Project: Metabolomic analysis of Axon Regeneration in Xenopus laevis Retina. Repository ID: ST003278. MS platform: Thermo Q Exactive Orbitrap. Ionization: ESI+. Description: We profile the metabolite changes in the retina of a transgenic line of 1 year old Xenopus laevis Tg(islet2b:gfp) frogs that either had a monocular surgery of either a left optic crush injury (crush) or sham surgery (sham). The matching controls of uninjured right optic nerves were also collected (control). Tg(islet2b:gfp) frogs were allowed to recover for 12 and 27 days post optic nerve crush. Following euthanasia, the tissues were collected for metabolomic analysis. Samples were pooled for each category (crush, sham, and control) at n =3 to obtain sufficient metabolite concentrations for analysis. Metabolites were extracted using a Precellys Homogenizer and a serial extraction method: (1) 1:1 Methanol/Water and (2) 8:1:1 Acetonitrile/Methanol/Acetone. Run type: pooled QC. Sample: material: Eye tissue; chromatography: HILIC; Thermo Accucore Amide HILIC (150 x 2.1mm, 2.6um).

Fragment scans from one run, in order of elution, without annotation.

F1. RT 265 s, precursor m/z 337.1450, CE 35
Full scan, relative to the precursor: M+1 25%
(59.0610, 100)
(126.1275, 4)
(279.0923, 18)

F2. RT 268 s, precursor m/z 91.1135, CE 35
(56.0129, 5)
(59.0602, 4)
(60.0680, 10)
(61.0757, 4)
(67.0987, 4)
(69.9364, 4)
(73.0846, 20)
(74.0605, 9)
(74.0872, 100)
(81.0242, 5)
(91.1135, 75)

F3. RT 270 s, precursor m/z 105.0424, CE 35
(59.0691, 13)
(60.0814, 74)
(61.0847, 100)
(64.0164, 26)
(88.0760, 11)

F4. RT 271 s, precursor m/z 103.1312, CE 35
(58.0657, 12)
(60.0814, 100)
(62.0606, 3)
(75.1003, 4)
(103.1311, 67)

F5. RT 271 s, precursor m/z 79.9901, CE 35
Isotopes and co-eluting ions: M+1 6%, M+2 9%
(53.0028, 100)
(53.9981, 41)
(54.0166, 25)

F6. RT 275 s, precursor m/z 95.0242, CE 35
(53.9981, 13)
(54.0345, 100)

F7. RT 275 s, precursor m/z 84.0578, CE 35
(53.0028, 100)
(57.0705, 76)
(61.0290, 95)

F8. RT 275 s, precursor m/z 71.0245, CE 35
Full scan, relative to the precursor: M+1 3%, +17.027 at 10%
(50.5714, 80)
(51.7285, 81)
(53.4770, 76)
(54.2732, 74)
(54.8237, 87)
(54.8467, 83)
(54.9413, 98)
(61.9069, 81)
(62.1417, 93)
(62.4895, 92)
(65.6582, 100)
(68.3845, 95)

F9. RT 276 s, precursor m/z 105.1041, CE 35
(59.0691, 10)
(60.0814, 74)
(61.0785, 13)
(61.0847, 100)

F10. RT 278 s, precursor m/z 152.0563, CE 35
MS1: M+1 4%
(59.0611, 4)
(73.0653, 5)
(81.0416, 4)
(85.8644, 4)
(91.8613, 6)
(91.8638, 6)
(93.9559, 4)
(110.0347, 4)
(110.0714, 8)
(111.0918, 6)
(134.0597, 5)
(134.0961, 5)
(152.0563, 100)

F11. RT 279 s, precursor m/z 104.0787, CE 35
(58.0657, 9)
(60.0814, 100)

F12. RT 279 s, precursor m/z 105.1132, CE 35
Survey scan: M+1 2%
(59.0690, 1)
(60.0814, 5)
(61.0847, 7)
(105.1112, 100)

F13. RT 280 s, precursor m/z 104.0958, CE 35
(58.0657, 10)
(60.0814, 100)

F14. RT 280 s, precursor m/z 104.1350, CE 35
(58.0657, 9)
(60.0814, 100)

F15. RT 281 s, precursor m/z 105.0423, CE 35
(59.0690, 10)
(60.0814, 72)
(61.0847, 100)

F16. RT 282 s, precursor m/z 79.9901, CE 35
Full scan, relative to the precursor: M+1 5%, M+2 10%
(53.0029, 100)
(53.9981, 57)
(54.0345, 64)
(56.0127, 36)
(61.8924, 42)
(62.0363, 45)
(62.0602, 42)

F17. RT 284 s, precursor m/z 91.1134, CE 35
(50.0158, 16)
(60.0680, 15)
(62.9700, 9)
(73.0786, 9)
(73.0846, 31)
(74.0872, 100)
(91.1135, 100)

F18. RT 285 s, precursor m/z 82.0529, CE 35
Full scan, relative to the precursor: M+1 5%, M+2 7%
(53.9981, 11)
(54.0344, 15)
(55.0014, 6)
(55.0316, 5)
(55.0378, 16)
(55.0549, 18)
(65.0391, 36)
(67.0422, 100)
(80.0499, 27)

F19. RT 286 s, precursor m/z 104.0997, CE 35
(58.0657, 10)
(60.0814, 100)

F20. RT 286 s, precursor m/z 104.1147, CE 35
(58.0657, 9)
(60.0814, 100)

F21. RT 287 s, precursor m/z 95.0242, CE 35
(53.9981, 12)
(54.0345, 100)

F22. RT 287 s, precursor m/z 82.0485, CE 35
(53.9981, 11)
(54.0345, 8)
(55.0014, 10)
(55.0378, 15)
(55.0549, 18)
(59.0496, 4)
(61.8898, 4)
(63.8888, 4)
(65.0391, 30)
(67.0422, 100)
(80.0499, 45)

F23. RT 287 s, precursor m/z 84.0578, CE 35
(66.4001, 64)
(67.6590, 61)
(70.3234, 85)
(70.3559, 78)
(74.4780, 69)
(75.6924, 71)
(79.6838, 77)
(80.9209, 100)

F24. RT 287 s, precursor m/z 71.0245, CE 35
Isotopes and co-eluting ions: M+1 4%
(51.4545, 85)
(59.6296, 93)
(61.6161, 100)
(68.1913, 94)
(69.1098, 94)

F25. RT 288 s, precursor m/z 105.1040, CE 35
(59.0691, 9)
(60.0814, 70)
(61.0847, 100)
(64.0163, 9)

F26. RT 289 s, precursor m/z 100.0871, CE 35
(55.0549, 4)
(59.0610, 100)
(83.0859, 20)

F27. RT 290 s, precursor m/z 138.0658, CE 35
(74.0871, 7)
(91.1135, 100)

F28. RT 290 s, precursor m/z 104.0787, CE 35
(58.0657, 10)
(60.0814, 100)

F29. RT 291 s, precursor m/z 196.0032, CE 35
(54.9378, 33)
(54.9397, 38)
(61.9072, 36)
(75.0849, 33)
(76.9095, 33)
(83.0861, 77)
(89.0600, 100)
(91.8617, 51)
(91.8643, 34)
(100.9767, 42)
(114.1276, 93)
(130.9247, 49)
(196.0032, 45)

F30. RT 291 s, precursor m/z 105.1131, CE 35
(59.0691, 1)
(60.0814, 4)
(61.0847, 6)
(105.1104, 100)

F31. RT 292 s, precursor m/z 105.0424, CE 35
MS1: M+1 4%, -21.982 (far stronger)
(59.0691, 9)
(60.0814, 70)
(61.0848, 100)
(64.0163, 9)

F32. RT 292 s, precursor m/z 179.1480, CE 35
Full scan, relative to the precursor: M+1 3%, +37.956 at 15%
(74.0871, 5)
(91.1135, 100)
(138.1216, 19)

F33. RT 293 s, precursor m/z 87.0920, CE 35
(52.2336, 33)
(52.3127, 36)
(55.1411, 39)
(55.5104, 40)
(61.8902, 39)
(70.4020, 47)
(78.2139, 36)
(78.8300, 39)
(80.4015, 34)
(80.5662, 43)
(87.0919, 100)

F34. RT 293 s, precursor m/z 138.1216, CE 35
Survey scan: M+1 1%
(74.0871, 7)
(91.1135, 100)
(138.1217, 3)

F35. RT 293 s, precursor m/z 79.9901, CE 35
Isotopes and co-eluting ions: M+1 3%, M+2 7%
(60.2498, 92)
(70.1654, 100)
(70.5812, 98)

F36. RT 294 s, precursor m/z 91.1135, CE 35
(55.0101, 13)
(59.0602, 12)
(73.0846, 27)
(74.0871, 100)
(91.1136, 89)

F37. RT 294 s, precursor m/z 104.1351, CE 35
(58.0657, 8)
(60.0814, 100)

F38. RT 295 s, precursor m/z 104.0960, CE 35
(58.0657, 8)
(60.0814, 100)

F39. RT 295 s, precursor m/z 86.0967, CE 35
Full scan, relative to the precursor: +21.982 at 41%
(54.9573, 3)
(55.0398, 4)
(69.0704, 6)
(71.0734, 35)
(72.9726, 3)
(86.0967, 100)

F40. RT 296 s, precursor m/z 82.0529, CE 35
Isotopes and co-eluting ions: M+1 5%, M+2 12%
(52.0428, 27)
(54.9712, 26)
(67.0422, 100)
(68.0445, 28)

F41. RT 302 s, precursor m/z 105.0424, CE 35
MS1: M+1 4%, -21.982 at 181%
(60.0814, 83)
(61.0847, 100)
(64.0163, 49)

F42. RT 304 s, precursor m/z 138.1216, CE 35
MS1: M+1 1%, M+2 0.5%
(74.0871, 6)
(91.1135, 100)
(138.1216, 3)

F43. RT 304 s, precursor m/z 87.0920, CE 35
(70.5764, 75)
(70.6477, 84)
(80.8503, 100)

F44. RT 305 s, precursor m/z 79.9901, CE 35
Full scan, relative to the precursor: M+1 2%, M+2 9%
(57.8050, 79)
(58.7011, 84)
(60.7580, 77)
(61.0228, 73)
(66.4907, 76)
(68.4231, 83)
(70.6426, 88)
(73.7290, 92)
(76.8719, 100)

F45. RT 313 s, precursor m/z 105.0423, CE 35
(54.0184, 13)
(54.9850, 11)
(60.0814, 81)
(61.0847, 100)
(64.0162, 90)
(76.0103, 13)
(81.0282, 16)
(96.9576, 14)

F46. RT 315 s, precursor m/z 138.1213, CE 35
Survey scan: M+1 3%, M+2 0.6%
(74.0872, 8)
(91.1135, 100)
(91.8629, 4)

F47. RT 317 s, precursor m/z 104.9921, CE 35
(51.9594, 5)
(55.0435, 5)
(58.0658, 11)
(60.0814, 100)
(61.0847, 26)
(64.0164, 34)
(70.9531, 5)
(73.0794, 5)
(78.0087, 5)

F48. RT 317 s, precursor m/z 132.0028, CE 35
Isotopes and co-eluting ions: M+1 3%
(51.1669, 34)
(56.1591, 40)
(56.6762, 44)
(58.3528, 39)
(63.6227, 37)
(65.3759, 41)
(84.8279, 44)
(86.0967, 100)
(86.4937, 44)
(87.7085, 74)
(111.4445, 39)
(123.0357, 41)
(127.5283, 42)

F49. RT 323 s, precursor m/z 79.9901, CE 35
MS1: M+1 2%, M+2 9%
(54.5477, 79)
(54.8612, 87)
(62.0379, 83)
(62.2828, 78)
(64.6649, 76)
(65.6306, 88)
(66.6560, 85)
(67.6707, 97)
(69.4461, 92)
(69.6636, 94)
(70.4455, 94)
(70.5336, 100)
(70.6240, 93)
(74.6224, 82)
(77.5174, 76)

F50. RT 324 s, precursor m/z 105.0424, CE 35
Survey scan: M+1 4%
(54.9530, 10)
(60.0814, 50)
(61.0847, 41)
(62.0457, 12)
(64.0163, 100)
(81.0432, 12)
(101.0074, 13)
(102.0238, 13)

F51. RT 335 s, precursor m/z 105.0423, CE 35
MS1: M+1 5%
(56.0569, 28)
(60.0813, 82)
(61.0847, 100)
(64.0163, 49)
(73.9144, 32)
(93.9685, 36)

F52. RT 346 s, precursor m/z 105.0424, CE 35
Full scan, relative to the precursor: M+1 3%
(60.0813, 100)
(62.8912, 63)
(64.0049, 63)
(68.0418, 61)
(78.0808, 72)

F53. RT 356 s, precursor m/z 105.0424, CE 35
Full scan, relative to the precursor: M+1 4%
(69.1017, 100)
(78.0811, 97)
(80.9027, 90)

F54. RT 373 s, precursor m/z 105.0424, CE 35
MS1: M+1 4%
(54.8400, 48)
(61.9141, 51)
(81.0637, 57)
(87.7086, 100)
(91.1561, 51)
(93.8226, 66)

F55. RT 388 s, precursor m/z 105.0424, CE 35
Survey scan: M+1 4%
(53.9587, 47)
(60.0814, 72)
(61.0847, 100)
(64.0164, 78)
(89.9493, 67)
(94.1114, 58)
(96.1098, 60)

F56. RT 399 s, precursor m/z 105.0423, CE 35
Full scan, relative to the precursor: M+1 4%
(61.0847, 100)
(78.1014, 67)
(90.9803, 69)

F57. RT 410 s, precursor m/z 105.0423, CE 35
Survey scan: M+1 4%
(51.9691, 66)
(62.0440, 88)
(62.0761, 84)
(69.9197, 83)
(91.8634, 100)

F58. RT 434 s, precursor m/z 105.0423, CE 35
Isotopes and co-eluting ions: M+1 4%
(50.9724, 76)
(55.8992, 100)
(80.9213, 83)

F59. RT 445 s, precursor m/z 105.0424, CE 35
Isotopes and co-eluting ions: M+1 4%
(54.9554, 60)
(60.0813, 95)
(61.0847, 100)

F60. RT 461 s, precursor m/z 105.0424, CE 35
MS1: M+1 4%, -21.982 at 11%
(55.0112, 93)
(62.9975, 100)
(70.9180, 93)

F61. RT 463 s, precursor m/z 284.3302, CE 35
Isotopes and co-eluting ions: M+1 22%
(60.0814, 10)
(72.9846, 10)
(84.1210, 10)
(87.0107, 10)
(91.8635, 11)
(181.7872, 8)
(195.7881, 11)
(247.7565, 10)
(248.2157, 11)
(284.3304, 100)

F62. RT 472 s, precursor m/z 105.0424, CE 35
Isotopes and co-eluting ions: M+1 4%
(55.0395, 74)
(94.0742, 83)
(102.0716, 100)

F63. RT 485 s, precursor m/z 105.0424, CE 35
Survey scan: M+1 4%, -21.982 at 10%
(62.0771, 95)
(63.9598, 63)
(64.9921, 65)
(73.0268, 75)
(80.8990, 100)
(91.8630, 78)

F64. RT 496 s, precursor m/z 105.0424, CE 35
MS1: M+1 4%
(62.4610, 31)
(65.9025, 30)
(67.4087, 27)
(72.6321, 32)
(72.6787, 31)
(87.7074, 100)
(87.7105, 39)
(90.1686, 37)
(91.8622, 53)

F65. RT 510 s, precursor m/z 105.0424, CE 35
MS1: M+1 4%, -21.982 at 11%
(53.9208, 42)
(59.8864, 56)
(61.0848, 100)
(62.0280, 56)
(93.9541, 56)

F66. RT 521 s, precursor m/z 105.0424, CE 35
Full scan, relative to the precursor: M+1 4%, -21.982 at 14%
(50.6753, 39)
(53.5878, 46)
(53.6510, 45)
(58.5963, 37)
(69.4166, 39)
(70.5956, 37)
(70.7692, 36)
(87.7100, 100)
(93.7513, 43)

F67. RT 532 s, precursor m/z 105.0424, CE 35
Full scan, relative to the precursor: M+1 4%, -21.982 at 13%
(60.0814, 81)
(61.0847, 100)
(64.0163, 90)
(71.1021, 39)
(80.9798, 39)
(93.9407, 39)

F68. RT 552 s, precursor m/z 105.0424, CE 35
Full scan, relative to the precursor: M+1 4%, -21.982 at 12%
(58.1302, 30)
(62.0526, 35)
(62.1086, 32)
(64.8771, 31)
(65.1980, 31)
(66.7591, 29)
(83.9584, 37)
(87.7095, 100)

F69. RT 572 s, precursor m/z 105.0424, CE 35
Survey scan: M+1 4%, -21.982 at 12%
(57.9875, 53)
(60.0815, 77)
(61.0847, 98)
(62.0096, 50)
(63.0437, 52)
(64.0163, 100)
(68.1020, 54)

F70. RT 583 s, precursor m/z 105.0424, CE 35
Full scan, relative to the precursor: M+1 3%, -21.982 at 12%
(50.0882, 26)
(54.5937, 26)
(72.1434, 37)
(80.9141, 33)
(81.0500, 40)
(87.7100, 100)

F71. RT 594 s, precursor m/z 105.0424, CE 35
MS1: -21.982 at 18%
(52.1496, 53)
(54.2691, 52)
(56.8366, 59)
(57.6517, 51)
(57.7636, 47)
(58.5221, 51)
(66.0138, 52)
(67.2638, 50)
(74.7936, 49)
(87.7042, 80)
(87.7065, 100)
(87.7089, 63)
(91.8625, 70)
(93.5368, 57)
(94.2901, 50)
(96.5641, 65)
(97.7154, 75)

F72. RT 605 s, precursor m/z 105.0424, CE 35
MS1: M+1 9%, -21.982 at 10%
(54.9501, 100)
(54.9519, 84)
(61.8887, 89)
(63.9748, 95)

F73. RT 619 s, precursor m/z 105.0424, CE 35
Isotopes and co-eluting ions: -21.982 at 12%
(55.9144, 69)
(61.0848, 76)
(66.9829, 73)
(78.9862, 70)
(79.9376, 69)
(80.0359, 83)
(81.0337, 100)

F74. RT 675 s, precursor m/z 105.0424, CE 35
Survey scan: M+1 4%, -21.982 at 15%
(51.9462, 37)
(56.6899, 35)
(59.5233, 36)
(62.4740, 40)
(70.6732, 34)
(73.2516, 36)
(76.6383, 38)
(76.6445, 40)
(80.9981, 44)
(87.7130, 100)
(95.2420, 37)
